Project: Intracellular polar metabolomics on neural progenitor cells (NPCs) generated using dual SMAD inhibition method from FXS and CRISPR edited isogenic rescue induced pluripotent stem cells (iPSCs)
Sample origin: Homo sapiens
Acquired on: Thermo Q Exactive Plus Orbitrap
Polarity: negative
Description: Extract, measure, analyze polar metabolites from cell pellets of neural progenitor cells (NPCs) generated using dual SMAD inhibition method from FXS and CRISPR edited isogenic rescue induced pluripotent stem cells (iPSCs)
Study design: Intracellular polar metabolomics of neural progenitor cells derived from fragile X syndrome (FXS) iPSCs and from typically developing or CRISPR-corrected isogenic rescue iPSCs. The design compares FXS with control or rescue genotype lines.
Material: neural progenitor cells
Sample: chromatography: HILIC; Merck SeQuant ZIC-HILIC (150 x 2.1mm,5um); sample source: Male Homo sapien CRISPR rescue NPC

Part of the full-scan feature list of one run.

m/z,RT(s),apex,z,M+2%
122.054,236,1.0e5,-,-
204.066,236,9.8e4,-,-
162.055,236,9.2e4,-,-
188.038,236,8.1e4,-,-
116.927,237,7.4e5,-,-
178.050,237,1.2e5,-,-
197.045,237,8.4e4,-,-
162.022,239,4.1e5,-,-
114.055,239,4.0e5,-,-
139.974,239,9.1e4,-,-
208.934,242,2.7e5,-,-
210.931,242,1.2e5,-,-
146.045,242,1.0e5,-,-
134.051,243,3.8e5,-,-
233.924,243,1.8e5,-,-
156.066,243,1.2e5,-,-
174.961,243,1.1e5,-,-
100.984,243,9.7e4,-,-
204.066,243,8.8e4,-,-
153.066,245,1.2e5,-,-
174.041,245,8.5e4,-,-
94.003,246,4.2e5,-,-
152.045,246,3.6e5,-,-
140.045,246,2.6e5,-,-
115.014,246,2.1e5,-,-
100.998,246,1.8e5,-,-
156.943,246,1.8e5,-,-
218.068,246,1.4e5,-,-
125.071,246,1.3e5,-,-
220.084,246,1.1e5,-,-
90.970,246,1.0e5,-,-
117.927,246,1.0e5,-,-
126.030,246,9.9e4,-,-
187.073,246,9.4e4,-,-
187.097,246,8.3e4,-,-
310.902,247,2.4e5,-,-
172.051,247,1.1e5,-,-
204.052,247,1.0e5,-,-
103.998,247,8.3e4,-,-
72.992,249,1.8e5,-,-
119.043,249,1.1e5,-,-
215.057,249,9.9e4,-,-
82.945,249,9.7e4,-,-
74.992,249,9.3e4,-,-
96.968,249,8.8e4,-,-
173.957,250,5.5e5,-,-
174.954,250,4.0e5,-,-
234.921,250,1.3e5,-,-
96.984,250,9.6e4,-,-
292.892,251,3.8e5,-,-
134.051,252,3.1e5,-,-
155.946,252,2.5e5,-,-
220.101,252,2.2e5,-,-
104.024,252,1.4e5,-,-
100.003,252,1.3e5,-,-
79.029,252,1.3e5,-,-
168.049,252,1.0e5,-,-
162.041,253,2.0e5,-,-
155.045,253,1.2e5,-,-
103.002,253,8.2e4,-,-
171.102,255,1.1e5,-,-
154.086,255,8.7e4,-,-
80.964,256,8.5e5,-,-
94.971,256,4.8e5,-,-
132.011,256,3.4e5,-,-
132.040,256,1.3e5,-,-
305.978,256,1.1e5,-,-
134.041,257,2.8e5,-,-
90.026,257,1.3e5,-,-
207.066,257,1.2e5,-,-
156.066,257,1.1e5,-,-
169.061,257,9.8e4,-,-
187.098,257,9.0e4,-,-
192.066,257,8.5e4,-,-
175.062,259,8.4e5,-,-
198.078,259,7.1e5,-,-
172.062,259,7.0e5,-,-
189.077,259,6.5e5,-,-
202.073,259,5.3e5,-,-
214.073,259,4.3e5,-,-
150.030,259,4.1e5,-,-
158.046,259,4.1e5,-,-
185.082,259,4.0e5,-,-
135.055,259,3.8e5,-,-
200.057,259,2.8e5,-,-
199.073,259,2.4e5,-,-
98.035,259,2.3e5,-,-
151.061,259,2.2e5,-,-
230.104,259,2.0e5,-,-
201.088,259,2.0e5,-,-
96.044,259,1.8e5,-,-
141.066,259,1.8e5,-,-
203.057,259,1.8e5,-,-
242.104,259,1.7e5,-,-
218.068,259,1.7e5,-,-
117.045,259,1.6e5,-,-
212.057,259,1.6e5,-,-
94.040,259,1.6e5,-,-
215.093,259,1.4e5,-,-
190.061,259,1.4e5,-,-
189.041,259,1.4e5,-,-
170.046,259,1.4e5,-,-
257.115,259,1.3e5,-,-
186.041,259,1.3e5,-,-
108.032,259,1.3e5,-,-
217.073,259,1.3e5,-,-
165.041,259,1.3e5,-,-
177.066,259,1.2e5,-,-
170.081,259,1.2e5,-,-
179.082,259,1.2e5,-,-
254.104,259,1.2e5,-,-
195.066,259,1.1e5,-,-
164.071,259,1.1e5,-,-
187.081,259,1.1e5,-,-
92.032,259,1.0e5,-,-
239.068,259,1.0e5,-,-
165.055,259,9.9e4,-,-
188.082,259,9.7e4,-,-
217.091,259,9.3e4,-,-
211.061,259,9.3e4,-,-
215.068,259,9.2e4,-,-
268.096,259,9.0e4,-,-
204.066,259,8.9e4,-,-
256.084,259,8.4e4,-,-
226.084,259,8.2e4,-,-
221.067,259,8.2e4,-,-
269.116,259,1.1e5,-,-
199.061,260,2.2e5,-,-
213.078,260,1.6e5,-,-
218.082,260,1.0e5,-,-
190.050,260,8.5e4,-,-
218.112,262,3.3e5,-,-
175.024,262,9.5e4,-,-
393.071,262,1.8e5,-,-
132.041,263,1.5e5,-,-
82.945,263,1.0e5,-,-
238.084,263,8.8e4,-,-
271.095,263,8.2e4,-,-
218.092,265,5.2e5,-,-
240.085,265,3.9e5,-,-
322.077,265,3.1e5,-,-
281.099,265,2.1e5,-,-
318.029,265,2.0e5,-,-
193.061,265,9.7e4,-,-
100.984,265,8.3e4,-,-
459.197,265,4.8e5,-,-
87.007,266,8.7e5,-,-
155.035,266,2.9e5,-,-
176.082,266,2.3e5,-,-
172.070,266,1.8e5,-,-
264.100,266,1.4e5,-,-
208.061,266,1.3e5,-,-
254.080,266,1.2e5,-,-
180.041,266,1.0e5,-,-
238.073,266,9.9e4,-,-
445.200,266,9.1e4,-,-
270.111,266,8.5e4,-,-
400.055,267,1.9e5,-,-
185.046,267,1.9e5,-,-
151.062,267,1.3e5,-,-
155.045,267,1.2e5,-,-
187.073,267,1.1e5,-,-
278.070,267,9.3e4,-,-
438.218,269,8.4e5,1,2
189.041,269,1.3e5,-,-
208.976,269,1.2e5,-,-
156.066,269,1.2e5,-,-
93.044,269,1.0e5,-,-
149.054,269,9.9e4,-,-
321.081,269,9.4e4,-,-
394.065,269,8.5e4,-,-
460.200,269,9.8e4,-,-
219.100,270,2.5e5,-,-
243.081,270,1.9e5,-,-
207.077,270,9.3e4,-,-
134.051,272,2.5e5,-,-
218.082,272,1.2e5,-,-
116.070,272,1.1e5,-,-
165.041,272,1.1e5,-,-
262.067,272,9.7e4,-,-
132.037,273,1.7e5,-,-
190.050,273,1.0e5,-,-
100.003,273,9.4e4,-,-
82.953,275,7.3e5,-,-
84.950,275,3.0e5,-,-
177.066,275,1.2e5,-,-
134.041,276,3.2e5,-,-
134.052,276,2.7e5,-,-
148.006,276,1.6e5,-,-
178.050,276,1.2e5,-,-
103.998,276,1.0e5,-,-
253.120,276,1.0e5,-,-
157.013,276,9.6e4,-,-
218.207,276,8.3e4,-,-
254.080,277,1.3e5,-,-
181.061,277,1.0e5,-,-
220.084,277,8.7e4,-,-
470.046,279,4.3e5,1,13
111.044,279,9.3e4,-,-
164.046,280,3.5e5,-,-
135.055,280,3.4e5,-,-
161.082,280,3.3e5,-,-
134.041,280,3.1e5,-,-
146.054,280,2.9e5,-,-
166.017,280,2.4e5,-,-
255.100,280,2.3e5,-,-
218.068,280,1.7e5,-,-
217.073,280,1.5e5,-,-
215.093,280,1.4e5,-,-
125.071,280,1.3e5,-,-
212.057,280,1.3e5,-,-
134.096,280,1.2e5,-,-
121.003,280,1.0e5,-,-
118.021,280,9.1e4,-,-
207.088,280,8.9e4,-,-
123.901,280,8.7e4,-,-
134.054,282,2.2e5,-,-
452.036,282,1.2e5,1,-
181.050,283,8.3e5,-,-
157.013,283,1.0e5,-,-
110.035,285,7.5e5,-,-
108.019,285,6.7e5,-,-
149.046,285,6.4e5,-,-
119.024,285,4.7e5,-,-
135.055,285,4.3e5,-,-
108.055,285,4.2e5,-,-
96.055,285,3.8e5,-,-
76.003,285,3.6e5,-,-
123.019,285,3.6e5,-,-
111.055,285,3.5e5,-,-
144.029,285,2.9e5,-,-
132.019,285,2.6e5,-,-
166.061,285,2.5e5,-,-
135.019,285,2.4e5,-,-
153.030,285,2.3e5,-,-
115.014,285,2.2e5,-,-
167.057,285,1.9e5,-,-
115.050,285,1.9e5,-,-
172.070,285,1.9e5,-,-
177.041,285,1.8e5,-,-
176.082,285,1.8e5,-,-
201.089,285,1.7e5,-,-
104.024,285,1.7e5,-,-
98.035,285,1.7e5,-,-
158.054,285,1.7e5,-,-
140.045,285,1.6e5,-,-
126.018,285,1.6e5,-,-
79.029,285,1.6e5,-,-
97.003,285,1.5e5,-,-
122.071,285,1.5e5,-,-
213.078,285,1.4e5,-,-
94.040,285,1.4e5,-,-
100.003,285,1.4e5,-,-
108.032,285,1.4e5,-,-
146.024,285,1.4e5,-,-
180.077,285,1.3e5,-,-
154.061,285,1.3e5,-,-
123.030,285,1.2e5,-,-
266.116,285,1.2e5,-,-
100.998,285,1.1e5,-,-
136.014,285,1.1e5,-,-
90.026,285,1.1e5,-,-
139.014,285,1.1e5,-,-
169.061,285,1.1e5,-,-
126.030,285,1.0e5,-,-
215.057,285,8.8e4,-,-
127.003,285,8.5e4,-,-
204.052,285,8.3e4,-,-
182.046,286,1.4e5,-,-
132.041,286,1.3e5,-,-
93.044,286,1.3e5,-,-
190.061,286,1.0e5,-,-
163.039,286,8.6e4,-,-
134.051,287,2.9e5,-,-
178.017,287,1.5e5,-,-
217.091,287,1.2e5,-,-
157.086,287,8.8e4,-,-
190.072,289,4.6e5,-,-
170.081,289,1.3e5,-,-
179.082,289,8.8e4,-,-
147.044,290,2.4e5,-,-
94.989,290,2.3e5,-,-
185.111,290,1.2e5,-,-
82.945,290,9.6e4,-,-
338.037,292,7.3e5,1,8
170.996,292,6.0e5,-,-
135.970,292,2.5e5,-,-
114.027,292,9.6e4,-,-
163.049,292,8.5e4,-,-
351.133,292,2.1e5,1,-
103.998,293,1.1e5,-,-
143.070,293,9.7e4,-,-
134.095,293,9.4e4,-,-
192.066,295,1.1e5,-,-
190.050,295,1.1e5,-,-
76.003,296,3.2e5,-,-
94.003,296,2.2e5,-,-
171.102,296,1.1e5,-,-
125.071,296,9.1e4,-,-
155.045,296,9.0e4,-,-
100.003,296,8.6e4,-,-
177.077,297,4.1e5,-,-
200.093,297,2.7e5,-,-
135.066,297,2.3e5,-,-
234.921,297,2.1e5,-,-
199.073,297,2.1e5,-,-
211.073,297,1.9e5,-,-
162.030,297,1.8e5,-,-
89.013,297,1.8e5,-,-
178.061,297,1.7e5,-,-
151.062,297,1.6e5,-,-
132.019,297,1.4e5,-,-
149.035,297,1.2e5,-,-
203.056,297,1.1e5,-,-
108.032,297,1.1e5,-,-
201.089,297,1.1e5,-,-
219.088,297,1.1e5,-,-
215.093,297,1.0e5,-,-
195.066,297,9.9e4,-,-
140.045,297,9.8e4,-,-
197.045,297,9.6e4,-,-
115.050,297,8.7e4,-,-
155.035,299,1.3e5,-,-
96.968,299,1.2e5,-,-
134.972,299,9.0e4,-,-
220.083,299,8.7e4,-,-
310.902,300,5.2e5,-,-
155.946,300,4.1e5,-,-
233.924,300,3.2e5,-,-
137.060,300,9.6e4,-,-
80.964,302,8.1e5,-,-
293.891,302,1.7e5,-,-
139.003,302,1.4e5,-,-
294.888,302,1.2e5,-,-
156.066,302,1.1e5,-,-
93.044,302,1.1e5,-,-
181.061,302,8.3e4,-,-
90.026,303,7.8e5,-,-
116.034,303,6.5e5,-,-
156.943,303,2.6e5,-,-
139.006,303,2.1e5,-,-
370.869,303,1.5e5,-,-
178.050,303,1.4e5,-,-
412.004,303,1.2e5,1,-
100.984,303,1.0e5,-,-
288.909,303,8.5e4,-,-
292.892,305,8.2e5,-,-
192.087,305,7.1e5,-,-
208.934,305,3.8e5,-,-
134.051,305,3.0e5,-,-
134.042,305,2.2e5,-,-
210.931,305,1.7e5,-,-
174.961,305,1.5e5,-,-
267.066,305,1.1e5,-,-
192.066,305,8.9e4,-,-
168.049,305,8.8e4,-,-
118.021,305,8.5e4,-,-
174.954,306,5.7e5,-,-
199.037,306,4.9e5,-,-
152.001,306,4.2e5,-,-
122.060,306,2.6e5,-,-
286.912,306,2.5e5,-,-
194.939,306,2.2e5,-,-
111.044,306,1.6e5,-,-
175.024,306,1.3e5,-,-
177.066,306,1.2e5,-,-
334.027,306,1.2e5,-,-
179.082,306,1.1e5,-,-
207.077,306,1.0e5,-,-
232.061,306,8.3e4,-,-
312.899,306,8.1e4,-,-
134.041,307,3.1e5,-,-
162.022,307,2.9e5,-,-
251.071,307,1.4e5,-,-
311.902,307,1.4e5,-,-
406.903,307,1.2e5,-,-
103.002,307,9.6e4,-,-
154.086,307,9.3e4,-,-
288.986,308,1.6e5,-,-
187.041,309,4.6e5,-,-
270.976,309,3.2e5,-,-
137.939,309,1.5e5,-,-
126.018,309,1.3e5,-,-
134.096,309,1.2e5,-,-
199.108,309,1.1e5,-,-
195.905,309,1.1e5,-,-
195.077,309,9.4e4,-,-
133.991,309,9.1e4,-,-
165.055,309,8.8e4,-,-
172.062,310,5.9e5,-,-
146.045,310,4.3e5,-,-
108.038,310,4.2e5,-,-
133.040,310,4.0e5,-,-
89.027,310,2.8e5,-,-
203.093,310,2.4e5,-,-
243.100,310,2.1e5,-,-
118.003,310,1.9e5,-,-
176.046,310,1.8e5,-,-
93.044,310,1.7e5,-,-
182.046,310,1.7e5,-,-
